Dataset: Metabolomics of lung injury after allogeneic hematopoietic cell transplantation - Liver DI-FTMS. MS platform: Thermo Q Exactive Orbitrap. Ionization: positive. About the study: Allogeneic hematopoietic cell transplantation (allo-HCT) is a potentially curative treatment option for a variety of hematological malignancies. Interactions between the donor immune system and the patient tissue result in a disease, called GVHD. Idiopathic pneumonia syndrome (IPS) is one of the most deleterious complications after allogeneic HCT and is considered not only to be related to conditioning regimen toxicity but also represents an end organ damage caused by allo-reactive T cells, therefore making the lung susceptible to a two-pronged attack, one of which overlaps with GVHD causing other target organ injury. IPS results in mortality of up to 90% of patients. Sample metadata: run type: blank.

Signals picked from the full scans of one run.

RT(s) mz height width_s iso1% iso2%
60 887.339 4.0e5 33 64 -
65 1055.900 3.7e6 22 - -
65 270.279 7.5e5 323 23 -
65 270.315 5.0e5 146 - -
65 498.327 3.4e5 317 - -
65 258.279 3.2e5 317 - -
65 847.604 2.4e5 312 - -
65 740.479 1.8e5 118 - -
65 393.297 1.4e5 65 - -
65 825.817 1.4e5 27 - -
65 686.656 1.2e5 22 - -
65 481.357 1.2e5 38 - -
65 834.237 1.1e5 27 - -
70 549.507 4.8e7 27 - -
70 195.036 5.0e5 317 - -
70 532.480 4.6e5 27 - -
70 298.310 3.0e5 102 - -
70 1575.426 1.6e5 43 - -
70 316.285 1.4e5 70 - -
70 567.466 1.2e5 38 - -
70 627.487 1.1e5 22 - -
70 1057.293 1.1e5 38 - -
76 1058.919 6.3e6 290 39 -
76 348.274 8.5e5 317 - -
76 1204.331 3.4e5 317 - -
76 537.165 2.4e5 317 - -
76 742.567 1.5e5 27 - -
76 411.222 1.4e5 43 - -
76 256.300 1.4e5 91 - -
76 270.243 1.3e5 27 - -
76 983.275 1.3e5 38 - -
76 377.316 1.2e5 32 - -
76 661.632 1.1e5 27 - -
81 548.510 4.0e5 43 - -
81 1074.914 2.4e5 307 - -
81 328.285 1.5e5 32 - -
81 318.264 1.3e5 43 - -
81 546.464 1.2e5 38 - -
81 273.207 1.1e5 48 - -
81 534.488 1.1e5 65 - -
87 548.495 3.2e5 38 - -
87 463.146 2.8e5 317 - -
87 712.570 1.8e5 220 - -
87 967.880 1.7e5 70 - -
87 1157.935 1.5e5 86 - -
87 570.547 1.4e5 38 - -
87 616.515 1.3e5 38 - -
92 371.101 5.5e5 334 - -
92 872.392 4.2e5 43 - -
92 803.618 2.1e5 145 - -
92 1131.312 2.0e5 242 - -
92 349.278 1.6e5 48 - -
92 1545.046 1.4e5 38 - -
92 300.326 1.3e5 43 - -
97 541.190 3.9e5 253 - -
97 1001.853 1.9e5 237 - -
97 629.482 1.3e5 43 - -
103 690.427 1.4e5 54 - -
108 853.378 2.1e6 258 - -
108 553.459 1.8e6 317 38 8
108 752.607 1.8e6 317 - -
108 892.358 7.7e5 237 - -
108 855.385 3.7e5 258 - -
108 680.633 3.4e5 296 - -
108 1208.154 3.3e5 312 - -
108 630.406 2.0e5 210 - -
108 546.488 1.8e5 145 - -
108 419.316 1.5e5 70 - -
108 611.184 1.5e5 102 - -
108 236.173 1.4e5 59 - -
108 686.554 1.4e5 91 - -
108 1125.965 1.2e5 54 - -
113 548.504 1.3e8 75 - -
113 1057.916 8.6e6 317 - -
113 1055.900 4.1e6 48 - -
113 1053.884 1.2e6 317 - -
113 1418.876 9.9e5 263 - -
113 1078.990 7.9e5 312 - -
113 569.433 4.7e5 242 - -
113 908.864 4.3e5 317 - -
113 1424.390 2.1e5 280 - -
113 833.240 2.1e5 317 - -
113 1573.429 1.6e5 86 - -
113 494.448 1.5e5 54 - -
113 585.428 1.5e5 22 - -
113 674.432 1.4e5 102 - -
113 683.609 1.3e5 75 - -
113 327.289 1.3e5 54 - -
113 881.836 1.3e5 70 - -
113 233.117 1.2e5 54 - -
119 680.480 1.3e6 317 - -
119 1125.946 2.9e5 312 - -
119 887.415 2.6e5 253 - -
119 831.763 2.2e5 86 - -
119 683.657 1.4e5 48 - -
119 853.848 1.4e5 108 - -
119 579.462 1.3e5 48 - -
124 1205.331 2.3e5 317 - -
124 286.310 2.1e5 317 - -
124 825.817 1.7e5 54 - -
